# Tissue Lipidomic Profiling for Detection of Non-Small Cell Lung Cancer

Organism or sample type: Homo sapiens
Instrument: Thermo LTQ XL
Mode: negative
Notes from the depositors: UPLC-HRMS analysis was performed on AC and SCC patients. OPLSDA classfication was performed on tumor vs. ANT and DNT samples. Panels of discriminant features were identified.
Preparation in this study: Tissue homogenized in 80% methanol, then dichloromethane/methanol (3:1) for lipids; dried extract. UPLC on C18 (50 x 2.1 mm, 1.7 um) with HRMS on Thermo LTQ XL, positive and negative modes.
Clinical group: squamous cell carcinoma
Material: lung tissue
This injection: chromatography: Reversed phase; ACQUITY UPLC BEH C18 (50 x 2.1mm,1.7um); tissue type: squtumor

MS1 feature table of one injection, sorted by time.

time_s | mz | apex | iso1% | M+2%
179 | 104.0240 | 1.4e5 | - | -
179 | 117.0195 | 9.3e4 | - | -
179 | 718.4672 | 6.3e4 | - | -
180 | 134.0348 | 4.3e5 | - | -
180 | 112.9803 | 1.0e5 | - | -
181 | 197.9625 | 2.4e5 | - | -
181 | 144.0268 | 5.3e4 | - | -
185 | 443.2478 | 1.8e5 | 36 | -
185 | 195.0669 | 1.6e5 | - | -
185 | 195.0244 | 1.6e5 | - | -
185 | 154.9727 | 1.5e5 | - | -
185 | 729.1788 | 1.2e5 | - | -
186 | 961.6058 | 2.1e5 | 68 | 34
186 | 165.0399 | 1.8e5 | - | -
186 | 842.5567 | 1.4e5 | 46 | -
186 | 152.9771 | 1.3e5 | - | -
186 | 129.0446 | 5.9e4 | - | -
186 | 187.0505 | 5.3e4 | - | -
186 | 423.3273 | 5.2e4 | - | -
187 | 915.6003 | 2.8e5 | 63 | -
187 | 260.9833 | 1.4e5 | - | -
187 | 147.0553 | 1.4e5 | - | -
187 | 439.3238 | 8.6e4 | - | -
187 | 236.1051 | 8.0e4 | - | -
187 | 151.0502 | 6.5e4 | - | -
187 | 249.9780 | 6.1e4 | - | -
187 | 212.0824 | 5.7e4 | - | -
187 | 218.0465 | 5.5e4 | - | -
187 | 136.0028 | 5.2e4 | - | -
187 | 206.0714 | 4.9e4 | - | -
187 | 117.0275 | 4.7e4 | - | -
188 | 383.1898 | 1.7e5 | - | -
188 | 311.1157 | 1.6e5 | - | -
188 | 441.3392 | 1.2e5 | - | -
188 | 133.0129 | 1.2e5 | - | -
188 | 379.3220 | 1.1e5 | - | -
188 | 367.2645 | 1.1e5 | - | -
188 | 204.9565 | 1.1e5 | - | -
188 | 978.5980 | 8.7e4 | - | -
188 | 531.3712 | 7.4e4 | - | -
188 | 951.5772 | 7.0e4 | - | -
188 | 271.0743 | 6.8e4 | - | -
188 | 135.9698 | 6.3e4 | - | -
188 | 138.0297 | 5.6e4 | - | -
188 | 304.9142 | 5.4e4 | - | -
188 | 111.0074 | 5.1e4 | - | -
188 | 234.0780 | 5.1e4 | - | -
189 | 493.3359 | 4.6e5 | 40 | -
189 | 340.1299 | 4.4e5 | - | -
189 | 265.1480 | 3.6e5 | - | -
189 | 339.2001 | 3.0e5 | 27 | -
189 | 325.1845 | 2.8e5 | 20 | -
189 | 139.0059 | 2.3e5 | - | -
189 | 115.9194 | 1.7e5 | - | -
189 | 311.1688 | 1.7e5 | - | -
189 | 461.1449 | 1.5e5 | - | -
189 | 187.9411 | 1.5e5 | - | -
189 | 459.1438 | 1.3e5 | - | -
189 | 406.1093 | 1.2e5 | - | -
189 | 189.0569 | 1.2e5 | - | -
189 | 248.0824 | 1.0e5 | - | -
189 | 455.1461 | 8.5e4 | - | -
189 | 281.1049 | 8.0e4 | - | -
189 | 533.3864 | 7.4e4 | - | -
189 | 463.1470 | 6.8e4 | - | -
189 | 115.0195 | 6.5e4 | - | -
189 | 200.0822 | 6.4e4 | - | -
189 | 465.3392 | 6.3e4 | - | -
189 | 378.9187 | 6.2e4 | - | -
189 | 190.0250 | 6.2e4 | - | -
189 | 136.8710 | 5.9e4 | - | -
189 | 510.3341 | 5.6e4 | - | -
189 | 224.0461 | 5.5e4 | - | -
189 | 151.0251 | 5.3e4 | - | -
191 | 283.2643 | 4.2e5 | 24 | -
191 | 249.0786 | 4.1e5 | - | -
191 | 278.0930 | 3.6e5 | - | -
191 | 507.3520 | 3.4e5 | 25 | -
191 | 174.8280 | 2.7e5 | - | -
191 | 231.9313 | 1.8e5 | - | -
191 | 815.4883 | 1.6e5 | 57 | -
191 | 385.3115 | 1.6e5 | - | -
191 | 180.9722 | 1.2e5 | - | -
191 | 309.1745 | 1.2e5 | - | -
191 | 458.1453 | 1.1e5 | - | -
191 | 176.8253 | 9.2e4 | - | -
191 | 473.2830 | 8.3e4 | - | -
191 | 337.2056 | 8.1e4 | - | -
191 | 353.2004 | 7.5e4 | - | -
191 | 294.1793 | 6.6e4 | - | -
191 | 177.0404 | 5.5e4 | - | -
191 | 178.8580 | 5.2e4 | - | -
191 | 917.6075 | 5.2e4 | - | -
191 | 421.2266 | 5.1e4 | - | -
191 | 308.0403 | 4.9e4 | - | -
191 | 474.2862 | 4.9e4 | - | -
191 | 295.0837 | 4.9e4 | - | -
191 | 262.0446 | 4.9e4 | - | -
192 | 505.3328 | 3.9e5 | 32 | -
192 | 195.0405 | 3.1e5 | - | -
192 | 146.9648 | 3.0e5 | - | -
192 | 158.9745 | 2.4e5 | - | -
192 | 308.9843 | 2.4e5 | - | -
192 | 301.0850 | 2.2e5 | - | -
192 | 197.8516 | 2.0e5 | - | -
192 | 309.2802 | 1.5e5 | - | -
192 | 369.1211 | 1.4e5 | - | -
192 | 651.4447 | 1.4e5 | - | -
192 | 265.0735 | 1.2e5 | - | -
192 | 190.0614 | 1.0e5 | - | -
192 | 193.0513 | 1.0e5 | - | -
192 | 310.1315 | 1.0e5 | - | -
192 | 530.1775 | 8.2e4 | - | -
192 | 201.0774 | 7.7e4 | - | -
192 | 339.1105 | 6.0e4 | - | -
192 | 383.3168 | 5.9e4 | - | -
192 | 358.9523 | 5.8e4 | - | -
192 | 154.0135 | 5.5e4 | - | -
192 | 240.9266 | 5.2e4 | - | -
192 | 321.2106 | 5.0e4 | - | -
192 | 230.0566 | 4.6e4 | - | -
193 | 242.9434 | 1.1e5 | - | -
193 | 300.0887 | 7.9e4 | - | -
193 | 217.0725 | 5.3e4 | - | -
193 | 116.9272 | 5.2e4 | - | -
193 | 245.0578 | 5.1e4 | - | -
193 | 241.0727 | 4.9e4 | - | -
194 | 624.4255 | 1.4e5 | 34 | -
194 | 467.2991 | 5.7e4 | - | -
194 | 179.0453 | 5.2e4 | - | -
194 | 275.0690 | 5.2e4 | - | -
194 | 124.0028 | 4.9e4 | - | -
194 | 310.9311 | 4.9e4 | - | -
195 | 650.4413 | 4.1e5 | - | -
195 | 444.3612 | 1.5e5 | 32 | -
195 | 834.5515 | 1.3e5 | 60 | -
195 | 159.0553 | 9.9e4 | - | -
195 | 490.3575 | 8.8e4 | - | -
195 | 180.8586 | 6.0e4 | - | -
195 | 247.0624 | 4.7e4 | - | -
196 | 818.5561 | 8.4e4 | - | -
196 | 648.9146 | 6.3e4 | - | -
196 | 573.3202 | 5.2e4 | - | -
198 | 191.1071 | 1.1e5 | - | -
198 | 235.9258 | 6.0e4 | - | -
199 | 158.0713 | 9.0e4 | - | -
199 | 700.9086 | 8.3e4 | - | -
199 | 459.3272 | 7.5e4 | - | -
199 | 249.9636 | 6.9e4 | - | -
199 | 259.0450 | 6.6e4 | - | -
199 | 724.9109 | 5.9e4 | - | -
199 | 169.0398 | 5.2e4 | - | -
200 | 170.0714 | 9.9e4 | - | -
201 | 562.3883 | 2.3e5 | 36 | -
201 | 548.3784 | 2.0e5 | - | -
201 | 676.4570 | 1.4e5 | 53 | -
201 | 860.5659 | 1.3e5 | - | -
201 | 146.0713 | 5.3e4 | - | -
201 | 219.0670 | 4.8e4 | - | -
202 | 536.3725 | 2.5e5 | 27 | -
202 | 698.9116 | 1.7e5 | - | -
202 | 593.4069 | 1.4e5 | 56 | -
202 | 1174.9108 | 8.8e4 | - | -
202 | 136.0392 | 6.7e4 | - | -
204 | 115.0288 | 7.1e4 | - | -
204 | 144.0268 | 7.0e4 | - | -
204 | 301.0556 | 4.9e4 | - | -
205 | 549.3815 | 8.0e4 | - | -
206 | 395.2440 | 6.6e4 | - | -
207 | 486.3628 | 7.6e4 | - | -
207 | 398.3101 | 5.1e4 | - | -
208 | 159.0667 | 1.7e5 | - | -
208 | 794.4980 | 4.9e4 | - | -
209 | 247.8096 | 5.7e4 | - | -
209 | 861.5697 | 5.2e4 | - | -
209 | 240.9266 | 4.6e4 | - | -
211 | 197.9625 | 2.1e5 | - | -
211 | 112.9808 | 1.3e5 | - | -
211 | 432.3611 | 7.1e4 | - | -
211 | 925.5218 | 6.5e4 | 62 | -
211 | 208.0510 | 4.7e4 | - | -
212 | 691.5042 | 1.0e5 | 53 | -
212 | 634.4459 | 7.8e4 | - | -
213 | 858.5511 | 2.7e5 | 42 | -
213 | 118.0397 | 2.2e5 | - | -
213 | 132.0555 | 2.2e5 | - | -
213 | 791.4880 | 1.8e5 | 55 | -
213 | 768.4912 | 1.4e5 | 36 | -
213 | 200.0570 | 5.5e4 | - | -
214 | 121.0394 | 5.6e5 | - | -
214 | 498.4168 | 8.3e4 | - | -
214 | 292.0553 | 7.1e4 | - | -
214 | 917.5412 | 6.8e4 | - | -
214 | 241.0727 | 5.2e4 | - | -
215 | 117.0195 | 9.5e4 | - | -
215 | 519.3823 | 6.6e4 | - | -
215 | 366.9402 | 5.8e4 | - | -
215 | 129.0446 | 5.3e4 | - | -
215 | 566.4044 | 4.9e4 | - | -
217 | 694.4674 | 5.2e5 | 39 | 12
217 | 767.4877 | 2.7e5 | - | -
217 | 884.5672 | 1.4e5 | 63 | -
217 | 114.9885 | 6.9e4 | - | -
217 | 876.5705 | 4.9e4 | - | -
217 | 164.0708 | 4.7e4 | - | -
218 | 867.5188 | 2.9e5 | - | -
218 | 717.5196 | 2.3e5 | 47 | -
218 | 474.3624 | 1.4e5 | 30 | -
218 | 266.0395 | 4.9e4 | - | -
218 | 869.5256 | 4.7e4 | - | -
219 | 636.4619 | 2.8e5 | 33 | -
219 | 610.4461 | 1.4e5 | 32 | -
219 | 219.0410 | 6.2e4 | - | -
221 | 118.9913 | 9.2e4 | - | -
222 | 546.3933 | 5.0e5 | 37 | -
222 | 886.5811 | 7.1e4 | - | -
222 | 112.9979 | 5.3e4 | - | -
222 | 529.4267 | 4.8e4 | - | -
224 | 520.3773 | 2.5e5 | 35 | -
224 | 720.4832 | 1.5e5 | - | -
224 | 685.4088 | 1.3e5 | - | -
224 | 711.4245 | 5.8e4 | - | -
224 | 331.0663 | 5.2e4 | - | -
225 | 634.4112 | 8.4e4 | - | -
225 | 608.3945 | 8.0e4 | - | -
225 | 250.0444 | 6.7e4 | - | -
225 | 297.0692 | 5.3e4 | - | -
225 | 242.9432 | 5.1e4 | - | -
226 | 1124.6796 | 7.3e4 | - | -
226 | 885.4910 | 6.9e4 | - | -
226 | 697.4090 | 6.7e4 | - | -
226 | 637.4324 | 6.1e4 | - | -
226 | 771.5014 | 5.8e4 | - | -
226 | 723.4241 | 5.0e4 | - | -
227 | 794.5564 | 1.8e5 | 37 | -
227 | 112.9805 | 1.1e5 | - | -
227 | 754.5036 | 1.0e5 | 50 | -
227 | 582.4748 | 9.5e4 | - | -
227 | 501.0921 | 9.4e4 | - | -
227 | 123.0551 | 6.6e4 | - | -
227 | 393.3740 | 6.4e4 | - | -
227 | 844.5703 | 5.0e4 | - | -
227 | 233.0464 | 4.7e4 | - | -
228 | 308.0406 | 4.7e4 | - | -
229 | 116.0241 | 5.0e5 | - | -
229 | 556.4599 | 1.4e5 | - | -
229 | 1123.6764 | 1.1e5 | - | -
229 | 367.3583 | 9.5e4 | - | -
229 | 879.5044 | 8.5e4 | - | -
229 | 896.5456 | 7.3e4 | - | -
229 | 717.4722 | 6.8e4 | - | -
229 | 742.5482 | 5.6e4 | - | -
229 | 120.0271 | 4.6e4 | - | -
232 | 112.9884 | 9.7e4 | - | -
232 | 929.5203 | 8.5e4 | - | -
233 | 381.3376 | 4.3e5 | 27 | -
233 | 355.3220 | 1.9e5 | 30 | -
233 | 196.9098 | 1.3e5 | - | -
233 | 571.4023 | 7.9e4 | - | -
233 | 572.4084 | 6.6e4 | - | -
234 | 820.5718 | 2.8e5 | 58 | -
234 | 870.5281 | 1.1e5 | - | -
234 | 1149.6920 | 9.1e4 | 71 | -
234 | 935.5070 | 7.8e4 | 59 | -
234 | 861.4912 | 6.9e4 | - | -
234 | 555.4422 | 6.3e4 | - | -
234 | 1135.6198 | 6.1e4 | - | -
234 | 150.0662 | 5.4e4 | - | -
234 | 818.5543 | 5.3e4 | - | -
235 | 743.4876 | 3.6e5 | 51 | 16
236 | 923.5067 | 1.6e5 | 50 | -
236 | 803.1967 | 8.0e4 | - | -
236 | 145.0032 | 6.0e4 | - | -
236 | 223.0275 | 5.3e4 | - | -
236 | 188.0093 | 5.3e4 | - | -
238 | 142.0399 | 4.0e5 | 10 | -
238 | 197.8073 | 7.3e4 | - | -
238 | 216.0409 | 5.3e4 | - | -
238 | 180.0301 | 5.1e4 | - | -
238 | 171.8333 | 4.7e4 | - | -
239 | 746.4982 | 1.6e5 | 55 | -
239 | 705.5195 | 8.0e4 | - | -
239 | 126.0296 | 4.7e4 | - | -
240 | 177.8591 | 5.3e4 | - | -
240 | 208.0510 | 4.9e4 | - | -
240 | 194.0716 | 4.8e4 | - | -
240 | 259.0449 | 4.8e4 | - | -
241 | 767.4878 | 2.9e5 | 50 | -
241 | 215.8372 | 1.4e5 | - | -
241 | 776.4995 | 1.4e5 | 40 | -
241 | 844.5699 | 1.1e5 | - | -
241 | 117.0195 | 9.0e4 | - | -
241 | 156.0304 | 6.2e4 | - | -
241 | 122.0428 | 5.9e4 | - | -
242 | 655.4223 | 1.7e5 | 56 | -
242 | 174.8282 | 1.6e5 | - | -
242 | 732.5187 | 1.2e5 | - | -
242 | 829.4891 | 7.1e4 | - | -
242 | 139.0501 | 5.9e4 | - | -
242 | 144.9907 | 5.7e4 | - | -
242 | 199.8488 | 4.6e4 | - | -
243 | 837.4906 | 9.9e4 | - | -
245 | 858.5515 | 1.6e5 | - | -
245 | 1111.6204 | 1.5e5 | 77 | 28
245 | 927.5381 | 6.5e4 | - | -
245 | 117.0274 | 5.3e4 | - | -
245 | 252.0525 | 5.2e4 | - | -
245 | 190.0250 | 4.9e4 | - | -
245 | 845.5749 | 4.8e4 | - | -
246 | 156.0556 | 2.4e5 | - | -
246 | 826.5615 | 8.9e4 | 58 | -
246 | 862.5826 | 7.0e4 | - | -
246 | 1135.7104 | 6.2e4 | - | -
246 | 146.0448 | 5.5e4 | - | -
246 | 234.0781 | 4.8e4 | - | -
247 | 872.5455 | 3.3e5 | 60 | -
247 | 459.0598 | 1.3e5 | - | -
247 | 134.8934 | 8.9e4 | - | -
247 | 780.5185 | 8.7e4 | - | -
247 | 178.8579 | 5.4e4 | - | -
247 | 299.2592 | 4.7e4 | - | -
248 | 678.4723 | 3.0e5 | 40 | -
248 | 830.4970 | 7.1e4 | - | -
248 | 886.5816 | 5.9e4 | - | -
248 | 1185.6360 | 5.6e4 | - | -
248 | 134.0235 | 5.3e4 | - | -
250 | 652.4567 | 3.8e5 | 42 | 11
250 | 763.5616 | 3.7e5 | 54 | 16
250 | 168.0558 | 1.2e5 | - | -
250 | 209.0826 | 8.6e4 | - | -
252 | 922.5620 | 3.1e5 | 59 | 21
252 | 855.5041 | 2.3e5 | 53 | -
252 | 532.1776 | 7.1e4 | - | -
253 | 931.5360 | 7.5e4 | - | -
253 | 741.4718 | 6.5e4 | - | -
253 | 150.0549 | 5.1e4 | - | -
253 | 423.3272 | 4.6e4 | - | -
254 | 903.4644 | 1.5e5 | 41 | -
254 | 756.5196 | 9.5e4 | - | -
254 | 870.5860 | 7.7e4 | 51 | -
254 | 125.0344 | 6.4e4 | - | -
254 | 158.9776 | 5.3e4 | - | -
254 | 163.0391 | 4.7e4 | - | -
254 | 212.8488 | 4.7e4 | - | -
255 | 144.0556 | 3.4e5 | - | -
255 | 106.0397 | 2.5e5 | - | -
255 | 117.0195 | 1.0e5 | - | -
255 | 185.0817 | 7.7e4 | - | -
255 | 843.9448 | 5.8e4 | - | -
255 | 117.0445 | 5.3e4 | - | -
255 | 131.0432 | 4.9e4 | - | -
255 | 173.0711 | 4.8e4 | - | -
255 | 168.9884 | 4.7e4 | - | -
256 | 109.0394 | 3.8e5 | - | -
256 | 738.5083 | 9.0e4 | - | -
256 | 180.8586 | 8.0e4 | - | -
256 | 442.1206 | 5.9e4 | - | -
257 | 903.9656 | 1.5e5 | - | -
257 | 822.4388 | 6.9e4 | 70 | -
257 | 174.8600 | 6.0e4 | - | -
257 | 199.0254 | 5.6e4 | - | -
257 | 313.2387 | 5.2e4 | - | -
259 | 774.5220 | 6.2e4 | - | -
259 | 197.8072 | 5.5e4 | - | -
260 | 784.4928 | 8.8e4 | 54 | -
260 | 380.0862 | 7.3e4 | - | -
260 | 666.4513 | 6.3e4 | - | -
260 | 805.4883 | 6.2e4 | - | -
260 | 843.4426 | 6.1e4 | - | -
260 | 1137.6918 | 5.1e4 | - | -
261 | 133.0395 | 2.9e5 | - | -
261 | 1161.6362 | 1.4e5 | 70 | -
261 | 794.5558 | 1.3e5 | 41 | -
261 | 761.5460 | 9.4e4 | - | -
261 | 204.0296 | 4.8e4 | - | -
261 | 212.0823 | 4.6e4 | - | -
262 | 136.0504 | 2.0e5 | - | -
262 | 564.4038 | 1.1e5 | 41 | -
262 | 112.9884 | 7.5e4 | - | -
262 | 150.0662 | 5.1e4 | - | -
263 | 717.4722 | 1.5e5 | 40 | -
263 | 887.5064 | 1.2e5 | 54 | -
263 | 369.3375 | 1.1e5 | - | -
263 | 782.5344 | 6.6e4 | - | -
263 | 188.0821 | 4.7e4 | - | -
263 | 176.9612 | 4.6e4 | - | -
266 | 728.8949 | 6.7e4 | 86 | -
267 | 112.9802 | 8.1e4 | - | -
267 | 547.1463 | 6.1e4 | - | -
267 | 343.1140 | 6.0e4 | - | -
268 | 914.5920 | 1.1e5 | 62 | -
268 | 966.5483 | 9.6e4 | 61 | -
268 | 444.3612 | 7.5e4 | - | -
268 | 317.0505 | 5.3e4 | - | -
268 | 275.0403 | 5.3e4 | - | -
269 | 162.0663 | 1.1e5 | - | -
270 | 878.5859 | 1.2e5 | 68 | -
270 | 294.1792 | 8.8e4 | - | -
270 | 271.1036 | 7.7e4 | - | -
270 | 709.5063 | 6.3e4 | - | -
